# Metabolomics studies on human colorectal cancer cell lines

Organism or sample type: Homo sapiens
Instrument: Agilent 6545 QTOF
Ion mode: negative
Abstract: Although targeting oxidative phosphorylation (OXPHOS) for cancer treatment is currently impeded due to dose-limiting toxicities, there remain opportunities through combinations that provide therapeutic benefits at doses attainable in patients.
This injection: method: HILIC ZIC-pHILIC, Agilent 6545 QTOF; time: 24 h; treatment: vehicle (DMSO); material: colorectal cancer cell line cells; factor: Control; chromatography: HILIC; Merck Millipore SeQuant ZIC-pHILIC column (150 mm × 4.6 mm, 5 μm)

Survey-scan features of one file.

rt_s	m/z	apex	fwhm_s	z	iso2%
1816	360.035	2.1e3	8	-	-
1817	190.031	8.7e3	130	-	-
1817	132.923	7.5e3	20	-	-
1817	485.133	7.4e3	9	-	-
1817	208.042	6.7e3	97	-	-
1817	96.979	6.6e3	10	-	-
1817	233.020	6.5e3	32	-	-
1817	787.181	6.1e3	80	-	-
1817	440.895	6.0e3	9	-	-
1817	835.156	5.8e3	17	1	-
1817	297.173	5.7e3	11	-	-
1817	172.973	5.5e3	5	-	-
1817	344.063	5.0e3	24	-	-
1817	853.167	4.8e3	13	1	-
1817	483.883	4.6e3	14	-	-
1817	380.926	4.4e3	11	-	-
1817	232.925	4.4e3	8	-	-
1817	251.049	4.0e3	19	-	-
1817	543.848	3.6e3	11	-	-
1817	233.039	3.4e3	54	-	-
1817	347.124	3.4e3	64	-	-
1817	561.867	3.4e3	14	-	-
1817	312.193	3.3e3	12	-	-
1817	132.938	3.3e3	21	-	-
1817	622.823	3.1e3	9	-	-
1817	329.114	3.0e3	103	-	-
1817	474.841	2.9e3	4	-	-
1817	395.869	2.8e3	5	-	-
1817	343.055	2.8e3	35	-	-
1817	327.180	2.7e3	14	-	-
1817	414.878	2.7e3	7	-	-
1817	606.857	2.3e3	25	-	-
1817	516.570	2.2e3	7	-	-
1817	556.106	2.1e3	5	-	-
1817	808.139	2.1e3	8	-	-
1817	726.605	2.1e3	5	2	-
1817	165.018	9.5e3	97	-	-
1817	135.945	8.3e3	10	-	-
1817	444.996	7.7e3	11	-	-
1817	396.865	6.9e3	8	1	-
1817	499.150	6.8e3	9	1	-
1817	818.146	4.5e3	64	-	-
1817	391.093	4.3e3	130	-	-
1817	716.604	4.2e3	11	-	-
1817	95.992	4.0e3	11	-	-
1817	617.164	3.2e3	22	-	-
1817	606.108	2.8e3	67	-	-
1817	471.117	2.7e3	7	-	-
1817	507.565	2.6e3	12	-	-
1817	648.820	2.5e3	16	-	-
1817	665.834	2.4e3	11	-	-
1817	318.888	2.2e3	4	-	-
1818	416.089	9.2e3	76	-	-
1818	652.085	7.4e3	92	1	-
1818	484.880	7.3e3	14	1	24
1818	634.075	6.9e3	112	-	-
1818	670.097	6.5e3	32	1	-
1818	312.172	6.3e3	10	-	-
1818	439.876	6.1e3	10	-	-
1818	708.094	6.1e3	16	1	-
1818	146.039	6.1e3	131	-	-
1818	416.111	5.4e3	14	-	-
1818	115.934	5.2e3	27	-	-
1818	135.970	4.4e3	59	-	-
1818	191.017	3.7e3	108	-	-
1818	189.032	3.5e3	9	-	-
1818	128.035	3.5e3	51	-	-
1818	396.887	3.4e3	8	-	-
1818	439.899	3.4e3	10	-	-
1818	379.931	3.2e3	32	-	-
1818	616.090	2.9e3	9	-	-
1818	259.921	2.7e3	8	-	-
1818	1034.143	2.4e3	17	-	-
1818	381.905	2.4e3	12	-	-
1818	78.968	2.3e3	10	-	-
1818	472.118	2.3e3	7	-	-
1818	301.931	2.1e3	20	-	-
1819	95.980	8.4e3	10	-	-
1819	726.106	4.4e3	41	-	-
1819	433.092	2.6e3	32	-	-
1819	207.011	2.2e3	5	-	-
1819	808.638	2.2e3	7	-	-
1819	254.041	2.1e3	7	-	-
1819	739.170	2.1e3	14	-	-
1819	380.998	4.8e3	36	-	-
1819	1007.001	4.3e3	47	1	-
1819	349.873	2.4e3	34	-	-
1820	234.986	2.1e3	6	-	-
1821	256.236	2.5e3	31	-	-
1822	98.956	2.2e3	8	-	-
1823	268.029	4.4e3	121	-	-
1823	86.000	9.6e3	87	-	-
1825	163.988	4.1e3	42	-	-
1825	251.050	2.2e3	39	-	-
1826	166.070	2.3e3	55	-	-
1827	250.975	3.7e3	17	-	-
1827	981.011	3.5e3	52	-	-
1828	560.900	5.2e3	6	-	-
1828	644.959	5.1e3	131	-	-
1830	379.932	2.2e3	35	-	-
